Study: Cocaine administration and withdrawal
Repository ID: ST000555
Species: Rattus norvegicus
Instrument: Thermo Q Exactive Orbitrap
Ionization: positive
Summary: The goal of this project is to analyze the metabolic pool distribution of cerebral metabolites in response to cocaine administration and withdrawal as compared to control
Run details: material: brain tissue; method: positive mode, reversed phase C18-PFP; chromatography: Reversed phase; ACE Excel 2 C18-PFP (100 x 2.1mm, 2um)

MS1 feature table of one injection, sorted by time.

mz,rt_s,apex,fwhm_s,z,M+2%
287.3,253,4.8e4,3,-,-
877.5,253,4.3e4,4,1,-
887.9,253,4.3e4,5,-,-
796.9,253,3.7e4,2,-,-
959.7,253,3.5e4,8,-,-
493.5,253,1.1e5,3,-,-
872.8,253,1.1e5,3,-,-
954.4,253,1.0e5,2,-,-
884.8,253,7.4e4,4,1,-
947.7,253,7.1e4,3,-,-
936.1,253,6.1e4,3,-,-
944.9,253,6.0e4,2,1,-
294.3,253,4.9e4,2,-,-
489.3,253,4.5e4,3,1,-
285.2,253,4.1e4,4,-,-
889.6,253,3.8e4,3,-,-
970.9,253,3.7e4,3,-,-
881.7,253,3.4e4,6,-,-
964.8,253,3.2e4,2,1,-
931.8,254,1.2e5,3,-,-
953.5,254,1.1e5,3,1,-
949.7,254,7.3e4,3,-,-
962.0,254,6.5e4,3,1,-
488.2,254,6.5e4,1,-,-
926.5,254,5.8e4,3,-,-
495.5,254,5.2e4,2,-,-
482.4,254,4.7e4,3,1,-
908.2,254,3.5e4,5,-,-
391.1,254,3.4e4,3,-,-
494.3,254,7.3e4,3,-,-
902.4,254,4.5e4,4,-,-
732.0,255,5.2e4,3,-,-
821.9,255,3.3e4,5,-,-
502.6,255,6.3e4,2,-,-
491.4,255,4.5e4,3,1,-
868.6,255,3.9e4,6,-,-
497.1,255,7.1e4,3,-,-
503.5,255,4.6e4,2,-,-
753.5,255,4.4e4,3,-,-
390.3,255,4.1e4,3,-,-
